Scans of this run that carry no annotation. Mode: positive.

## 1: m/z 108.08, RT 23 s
ProductMz	Rel. Int.
106.0733	4
108.0811	100

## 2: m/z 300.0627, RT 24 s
ProductMz	Rel. Int.
145.9090	3
174.9356	3
282.0519	12
286.0296	12
300.0616	100

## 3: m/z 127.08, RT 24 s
ProductMz	Rel. Int.
109.0286	3
109.0649	12
109.1014	100

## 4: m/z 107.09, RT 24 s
ProductMz	Rel. Int.
105.0450	28
105.0701	100

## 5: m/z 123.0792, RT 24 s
ProductMz	Rel. Int.
105.0339	69
105.0698	6
108.0576	4
121.1010	5
123.0803	100

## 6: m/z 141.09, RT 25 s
ProductMz	Rel. Int.
113.0960	6
123.0441	10
123.0805	36
123.1169	100
141.0907	33

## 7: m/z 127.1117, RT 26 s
ProductMz	Rel. Int.
109.0287	4
109.0650	11
109.1014	100
127.1118	20

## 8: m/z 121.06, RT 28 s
ProductMz	Rel. Int.
103.0546	100
105.0449	11
105.0702	93
111.0451	15

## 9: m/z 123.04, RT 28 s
ProductMz	Rel. Int.
104.1060	4
105.0339	100
105.0701	6
107.8591	4

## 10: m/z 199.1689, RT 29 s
ProductMz	Rel. Int.
100.0760	15
107.0861	6
109.1018	4
111.0803	8
111.1170	100
117.8922	3
163.1478	9
181.1590	6

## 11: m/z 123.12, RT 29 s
ProductMz	Rel. Int.
105.0338	55
108.0571	3
123.1169	100

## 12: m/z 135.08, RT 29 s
ProductMz	Rel. Int.
105.0702	10
107.0494	38
107.0858	100
109.0651	3
117.0698	3
119.0857	6
135.0804	41

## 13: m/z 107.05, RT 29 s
ProductMz	Rel. Int.
105.0451	10
105.0702	33
107.0494	100

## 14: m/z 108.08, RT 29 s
ProductMz	Rel. Int.
104.8485	3
106.0733	4
108.0811	100

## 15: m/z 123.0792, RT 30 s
ProductMz	Rel. Int.
105.0338	77
105.0450	17
108.0571	5
117.9748	4
123.0802	100

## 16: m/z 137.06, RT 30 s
ProductMz	Rel. Int.
109.0651	78
109.1014	31
119.0492	15
119.0856	16
137.0597	100

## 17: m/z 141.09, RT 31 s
ProductMz	Rel. Int.
113.0962	10
123.0802	39
123.1168	100
136.1015	5
141.0910	62

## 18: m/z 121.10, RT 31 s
ProductMz	Rel. Int.
103.0546	44
105.0452	5
105.0701	34
121.1013	100

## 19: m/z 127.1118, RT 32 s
ProductMz	Rel. Int.
109.0650	11
109.1014	100
127.1119	14

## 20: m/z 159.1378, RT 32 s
ProductMz	Rel. Int.
107.9507	18
112.9668	4
113.9638	4
114.9717	5
117.9349	4
117.9596	5
125.9610	13
128.9508	100
135.9453	54
141.0909	3
146.9612	37
153.9557	23

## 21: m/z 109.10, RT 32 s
ProductMz	Rel. Int.
100.9570	3
107.0857	3
109.1014	100

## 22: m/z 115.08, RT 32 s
ProductMz	Rel. Int.
108.9587	100
109.9592	67

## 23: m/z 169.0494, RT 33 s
ProductMz	Rel. Int.
109.0287	30
109.0651	4
111.0078	5
111.0442	5
123.0805	7
125.0598	4
126.0312	17
141.0545	100
151.0752	4
154.0258	6
169.0494	77

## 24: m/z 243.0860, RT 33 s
ProductMz	Rel. Int.
123.0441	15
133.0283	12
137.0595	17
140.0467	69
155.0701	100
165.0545	28
179.0701	13
181.0493	76
193.0494	36
195.0650	21
197.0799	12
207.0651	32
215.0588	11
225.0754	15

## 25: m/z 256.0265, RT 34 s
ProductMz	Rel. Int.
113.9640	12
131.9735	4
152.9996	3
153.0914	3
171.0104	5
187.0048	23
189.0201	4
205.0161	11
215.0000	11
221.0799	5
233.0106	100
233.0320	5
238.0250	4
251.0220	5

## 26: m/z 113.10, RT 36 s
ProductMz	Rel. Int.
113.0001	1
113.0235	25
113.0599	22
113.0963	100

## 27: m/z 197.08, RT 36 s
ProductMz	Rel. Int.
109.0650	22
109.1017	11
116.9665	10
125.0597	35
133.1012	13
137.0596	30
137.0959	20
151.0389	100
151.0752	30
151.1114	13
161.0955	11
179.0697	71
179.1062	23
197.0793	54

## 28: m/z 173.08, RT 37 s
ProductMz	Rel. Int.
109.0651	59
109.1014	6
111.0442	20
113.0599	39
127.0754	45
128.9508	9
137.0596	100
137.0957	4
144.9607	6
149.9612	6
150.0139	7
155.0703	28
155.1063	19
173.0800	23

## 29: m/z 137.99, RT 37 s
ProductMz	Rel. Int.
110.0601	2
110.0683	4
114.9710	100
120.0446	6
129.0386	2
137.9868	67

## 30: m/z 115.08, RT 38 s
ProductMz	Rel. Int.
114.9713	12
115.0393	1
115.0756	100
115.0946	19
115.1230	2

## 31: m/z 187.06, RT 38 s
ProductMz	Rel. Int.
105.0702	5
109.0287	4
112.0158	4
123.0806	35
127.0390	38
127.0752	5
141.0545	18
141.0908	8
151.0753	12
155.0337	100
163.9401	3
169.0494	4
169.0858	8
187.0601	5

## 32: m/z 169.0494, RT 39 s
ProductMz	Rel. Int.
109.0286	29
109.0651	5
111.0079	5
111.0443	5
123.0806	7
125.0599	3
126.0312	17
141.0545	100
151.0752	4
154.0258	6
169.0494	76

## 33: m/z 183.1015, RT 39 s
ProductMz	Rel. Int.
109.1014	17
113.9639	37
119.0857	23
123.0442	19
123.0806	60
125.0598	86
127.0754	16
137.0960	66
141.0909	14
141.9586	14
147.0804	27
155.1065	34
165.0909	100
183.1014	75

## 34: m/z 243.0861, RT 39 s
ProductMz	Rel. Int.
109.0650	24
123.0441	17
137.0596	18
139.9819	31
140.0468	65
149.0959	18
155.0701	100
165.0544	30
181.0493	78
193.0496	36
195.0645	19
207.0650	36
207.1014	18
207.1378	17

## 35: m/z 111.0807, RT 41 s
ProductMz	Rel. Int.
111.0444	36
111.0807	100

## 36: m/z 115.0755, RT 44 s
ProductMz	Rel. Int.
104.0308	1
115.0755	100

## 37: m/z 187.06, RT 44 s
ProductMz	Rel. Int.
105.0702	4
109.0286	6
112.0157	3
123.0805	40
127.0390	40
127.0756	4
141.0545	17
141.0907	7
151.0751	15
155.0337	100
163.9402	2
169.0495	4
169.0856	7
187.0600	6

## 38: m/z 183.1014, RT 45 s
ProductMz	Rel. Int.
109.1013	15
113.9637	20
119.0857	22
123.0442	12
123.0805	59
125.0597	95
127.0754	17
133.0281	7
137.0960	63
141.0909	14
147.0803	26
155.1063	33
165.0908	100
183.1013	77

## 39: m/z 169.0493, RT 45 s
ProductMz	Rel. Int.
109.0286	29
109.0649	4
111.0079	5
111.0442	5
123.0805	8
125.0596	3
126.0311	17
141.0544	100
151.0750	4
154.0260	6
169.0493	81

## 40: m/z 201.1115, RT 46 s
ProductMz	Rel. Int.
109.1014	8
119.0856	13
123.0805	28
125.0598	17
127.0754	31
137.0959	37
141.0908	23
147.0802	12
155.1064	46
165.0909	53
183.1014	100
183.1373	4
195.9438	4
201.1096	67

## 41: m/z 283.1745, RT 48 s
ProductMz	Rel. Int.
123.0802	4
133.0858	100
165.0906	5
177.1118	13
187.1111	3
205.1214	4
207.1012	3
225.1097	4
229.1215	4
247.1329	4
255.0306	4
265.0168	4
265.1067	4
265.1408	60

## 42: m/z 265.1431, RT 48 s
ProductMz	Rel. Int.
119.0856	50
135.0804	80
147.0803	46
159.0803	42
159.1167	53
161.0958	52
165.0908	47
175.0752	100
175.1114	60
187.1115	59
201.1273	51
203.1066	50
229.1222	43
265.1417	70

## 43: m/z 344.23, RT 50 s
ProductMz	Rel. Int.
133.0858	100
177.1116	15
181.0493	11
182.0526	14
283.1750	2
327.2028	8

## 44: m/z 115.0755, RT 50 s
ProductMz	Rel. Int.
114.9713	19
115.0755	100
115.0947	31

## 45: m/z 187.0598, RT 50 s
ProductMz	Rel. Int.
105.0701	2
109.0286	4
112.0156	3
123.0805	20
127.0389	39
141.0544	17
141.0908	4
151.0751	7
155.0336	100
169.0495	4
169.0856	4
187.0600	6

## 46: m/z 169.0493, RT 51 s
ProductMz	Rel. Int.
109.0286	30
109.0649	5
111.0079	5
111.0442	5
123.0805	5
125.0597	2
126.0311	17
141.0544	100
151.0752	3
154.0258	7
169.0493	83

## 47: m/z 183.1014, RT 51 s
ProductMz	Rel. Int.
109.1013	13
113.9638	44
119.0856	24
123.0441	25
123.0805	64
125.0597	81
127.0752	15
137.0959	63
141.0906	13
141.9589	13
147.0801	29
155.1064	27
165.0908	100
183.1013	70

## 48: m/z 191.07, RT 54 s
ProductMz	Rel. Int.
105.9632	4
116.9664	26
131.0856	4
139.9820	49
144.9611	3
145.1015	4
149.0962	3
149.9664	3
154.9690	8
167.9769	100
173.0961	3
191.0680	15

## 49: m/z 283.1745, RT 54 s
ProductMz	Rel. Int.
123.0800	3
133.0858	100
159.1158	3
165.0901	4
177.1116	13
187.1118	4
205.1220	9
207.1006	3
225.1102	10
229.1218	4
247.1318	11
265.0181	17
265.1412	92
269.0760	4

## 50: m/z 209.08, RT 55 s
ProductMz	Rel. Int.
109.0651	10
121.1013	10
123.0806	14
125.0599	12
135.0806	7
145.1010	7
149.0597	8
149.0960	12
151.0755	10
151.1118	9
163.1115	8
177.0544	9
191.1066	9
209.0783	100

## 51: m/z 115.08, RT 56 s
ProductMz	Rel. Int.
114.9712	18
115.0390	1
115.0546	2
115.0755	100
115.0947	24

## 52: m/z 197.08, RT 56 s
ProductMz	Rel. Int.
109.0650	8
109.1015	7
119.0857	7
125.0598	30
133.1010	10
137.0596	8
137.0960	13
151.0389	100
151.0750	12
151.1117	8
161.0959	8
179.0701	49
179.1062	17
197.0797	30

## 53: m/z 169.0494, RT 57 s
ProductMz	Rel. Int.
109.0286	30
111.0079	6
111.0442	3
123.0808	3
125.0597	4
126.0312	18
141.0545	100
154.0258	7
169.0494	83

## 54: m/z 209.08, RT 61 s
ProductMz	Rel. Int.
109.0651	7
121.0647	7
121.1012	7
123.0806	13
125.0598	8
149.0594	13
149.0962	13
151.0750	9
151.1117	8
163.0752	7
163.1115	8
177.0546	8
191.1063	11
209.0783	100

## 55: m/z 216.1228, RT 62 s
ProductMz	Rel. Int.
111.0806	4
135.0804	8
139.0753	7
153.0906	7
163.0751	12
181.0857	100
192.9481	9
198.1481	4
199.0964	21

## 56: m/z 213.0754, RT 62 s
ProductMz	Rel. Int.
107.0494	50
116.9664	30
135.0441	20
135.0804	16
140.0466	66
149.0961	17
153.0908	19
155.0701	100
163.0388	83
163.0750	16
167.0702	57
195.0651	15
195.1016	30
213.0754	15

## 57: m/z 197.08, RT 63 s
ProductMz	Rel. Int.
109.0649	4
109.1013	4
119.0855	3
125.0598	32
133.1009	5
137.0599	6
137.0959	7
151.0388	100
151.0746	6
151.1117	5
161.0958	5
179.0701	47
179.1058	12
197.0801	23

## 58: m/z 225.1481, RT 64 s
ProductMz	Rel. Int.
109.0651	31
119.0856	27
121.1014	27
123.0804	45
123.1168	46
137.0961	26
149.0959	57
161.0960	27
165.0904	29
179.1060	27
196.9035	29
207.1010	28
207.1377	100
225.1477	26

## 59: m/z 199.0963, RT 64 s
ProductMz	Rel. Int.
107.0857	7
111.0806	17
111.1171	8
117.0699	4
121.0648	10
123.0442	11
135.0804	40
139.0752	18
140.0466	56
153.0908	23
155.0701	14
163.0751	45
181.0857	100
199.0965	7

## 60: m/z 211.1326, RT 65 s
ProductMz	Rel. Int.
109.0651	73
123.0806	15
133.1011	35
135.0804	66
149.0595	18
151.1117	39
153.0909	49
165.0908	23
169.1221	100
175.1117	18
193.0858	44
193.1222	25
200.9184	25
211.1314	17

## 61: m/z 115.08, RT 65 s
ProductMz	Rel. Int.
114.9711	43
115.0543	5
115.0756	100
115.0947	49
115.1231	5

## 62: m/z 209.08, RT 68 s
ProductMz	Rel. Int.
109.0650	5
121.0650	6
121.1014	5
123.0805	10
125.0597	6
149.0597	17
149.0957	8
151.0752	6
151.1117	7
177.0544	7
191.1066	5
194.0575	7
203.9377	5
209.0784	100

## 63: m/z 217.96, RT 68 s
ProductMz	Rel. Int.
155.1065	4
165.0909	8
176.9326	9
183.1018	29
194.9433	100
212.9538	6
217.9592	23

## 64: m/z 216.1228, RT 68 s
ProductMz	Rel. Int.
111.0805	3
135.0804	8
139.0751	8
153.0908	4
163.0751	12
181.0857	100
192.9478	6
198.1487	4
199.0962	17

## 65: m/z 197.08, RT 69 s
ProductMz	Rel. Int.
109.1015	2
110.0367	2
125.0597	32
133.1013	3
137.0594	3
137.0959	4
149.0594	2
151.0388	100
151.0743	5
151.1115	3
161.0957	2
179.0700	44
179.1052	6
197.0803	18

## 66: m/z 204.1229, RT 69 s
ProductMz	Rel. Int.
105.0700	7
116.9663	3
123.0805	100
127.0756	6
139.9820	43
141.0909	34
151.0752	64
162.9985	2
169.0857	57
187.0963	94

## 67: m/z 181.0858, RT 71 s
ProductMz	Rel. Int.
107.0858	13
111.0808	12
117.0699	8
121.0648	13
121.1013	14
123.0444	7
123.0805	12
135.0804	53
139.0752	9
139.9821	25
153.0908	18
163.0751	100
163.1112	6
181.0855	91

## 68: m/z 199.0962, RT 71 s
ProductMz	Rel. Int.
107.0857	9
111.0806	15
111.1171	8
121.0649	8
123.0441	14
135.0803	35
139.0751	17
140.0466	83
153.0907	23
155.0701	18
163.0751	45
181.0517	5
181.0858	100
199.0963	6

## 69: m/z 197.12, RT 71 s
ProductMz	Rel. Int.
110.0365	2
125.0598	30
133.1012	2
137.0596	2
137.0961	4
151.0388	100
151.0746	5
179.0701	43

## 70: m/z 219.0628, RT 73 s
ProductMz	Rel. Int.
119.0856	4
121.1013	5
159.0800	8
172.9422	5
173.0961	5
177.0915	4
184.1044	23
189.0906	9
191.0594	13
194.9433	15
195.9432	100
203.1430	19
213.9527	6
219.0642	19

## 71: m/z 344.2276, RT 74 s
ProductMz	Rel. Int.
107.0494	2
133.0859	100
177.1118	21
181.0493	2
182.0528	6
237.0574	2
327.2001	10

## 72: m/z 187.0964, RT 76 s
ProductMz	Rel. Int.
105.0702	12
123.0806	100
127.0755	2
133.0649	3
141.0908	12
151.0752	42
163.9402	2
169.0857	17
187.0963	10

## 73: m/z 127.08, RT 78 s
ProductMz	Rel. Int.
109.0287	3
109.0650	72
109.1015	100
116.9664	28

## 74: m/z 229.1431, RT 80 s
ProductMz	Rel. Int.
109.0650	64
123.0806	13
133.1010	33
135.0804	100
151.1116	32
153.0909	49
169.0857	15
169.1222	80
175.1119	23
193.1224	20
200.9181	31
211.1327	13
218.9285	18
229.1416	17

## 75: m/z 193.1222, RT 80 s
ProductMz	Rel. Int.
105.0701	14
107.0858	15
119.0860	9
123.0811	8
133.1012	36
135.0804	100
141.9784	8
147.0634	11
147.1169	15
149.0596	8
151.1118	7
169.9731	15
175.1115	19
193.1217	22

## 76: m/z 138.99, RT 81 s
ProductMz	Rel. Int.
111.0806	11
114.9711	3
115.9701	100
121.0285	18
121.0650	4
121.1013	3

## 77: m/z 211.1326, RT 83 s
ProductMz	Rel. Int.
107.0858	18
109.0650	75
133.1012	37
135.0804	88
149.0597	16
151.1116	47
153.0909	63
165.0909	18
169.1220	100
175.1115	24
193.0855	30
193.1221	28
200.9184	28
211.1319	22

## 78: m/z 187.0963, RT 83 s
ProductMz	Rel. Int.
105.0701	12
107.0859	3
109.0650	3
109.1013	4
123.0805	100
127.0750	5
128.9504	3
141.0910	20
151.0753	25
163.9400	6
169.0858	12
181.9502	3
187.0970	11

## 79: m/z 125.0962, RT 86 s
ProductMz	Rel. Int.
105.0703	9
107.0493	3
107.0859	70
109.0651	5
110.0362	1
111.0444	7
114.9716	2
125.0962	100

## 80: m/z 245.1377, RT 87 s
ProductMz	Rel. Int.
101.0600	19
107.0857	34
125.0961	100
153.0911	24
163.1117	35
167.1062	56
189.1123	62
191.1066	20
199.0280	21
209.1176	59
222.0443	28
227.0845	22
227.1276	28
245.1365	88

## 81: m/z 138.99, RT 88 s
ProductMz	Rel. Int.
111.0439	3
111.0806	11
114.9711	3
115.9701	100
121.0285	17
121.0648	4
121.1006	2

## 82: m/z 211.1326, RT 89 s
ProductMz	Rel. Int.
109.0650	68
123.0442	16
133.1012	35
135.0804	50
149.0599	18
151.1116	42
153.0908	71
165.0910	20
169.1222	100
175.1115	22
193.0853	35
193.1221	29
200.9183	31
211.1320	26

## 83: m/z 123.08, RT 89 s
ProductMz	Rel. Int.
105.0338	15
105.0702	19
116.9664	12
117.9662	31
123.0805	100

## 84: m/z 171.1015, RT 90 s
ProductMz	Rel. Int.
107.0859	76
109.1015	11
111.0443	24
111.0806	29
116.9662	10
125.0962	100
135.0802	26
135.1169	9
141.9703	14
142.9811	18
143.1066	50
153.0910	83
153.1272	14
171.1011	45

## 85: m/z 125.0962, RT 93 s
ProductMz	Rel. Int.
105.0702	8
107.0494	2
107.0858	87
109.0648	5
111.0444	15
115.0049	5
125.0962	100

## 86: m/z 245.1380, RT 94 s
ProductMz	Rel. Int.
101.0600	39
125.0596	26
125.0962	79
139.0751	31
163.1119	40
167.1065	100
179.1065	28
189.1120	51
197.1170	32
209.1170	85
221.9948	27
227.0850	37
227.1279	30
245.1367	88

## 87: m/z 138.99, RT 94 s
ProductMz	Rel. Int.
111.0806	6
114.9712	4
115.9702	100
121.0285	19
121.0649	5
121.1013	4

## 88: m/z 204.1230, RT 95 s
ProductMz	Rel. Int.
101.0235	2
105.0701	7
123.0805	100
125.0961	3
139.9819	16
141.0909	38
143.1064	3
151.0753	29
169.0858	37
187.0963	84

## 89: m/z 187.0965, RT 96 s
ProductMz	Rel. Int.
105.0702	12
123.0805	100
127.0755	3
141.0909	16
151.0753	22
169.0857	8
187.0964	10

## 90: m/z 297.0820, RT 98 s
ProductMz	Rel. Int.
123.0803	6
151.0751	5
165.0895	5
181.0844	4
223.0934	4
225.0437	13
255.9103	5
266.9985	20
273.8856	5
279.0905	4
279.1207	18
279.1564	4
281.0507	47
283.0300	100

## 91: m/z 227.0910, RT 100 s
ProductMz	Rel. Int.
121.1015	4
123.0441	11
123.0805	10
133.1013	4
140.0467	42
149.0960	4
151.1116	6
155.0701	78
167.0701	6
181.0494	100
209.0806	32
209.1146	5
209.1529	5
227.0915	13

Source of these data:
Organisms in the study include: Homo sapiens, Felis catus
Acquired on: qExactive
Run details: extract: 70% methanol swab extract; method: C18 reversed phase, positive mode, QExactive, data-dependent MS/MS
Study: Fermentation Festival Samples GNPS
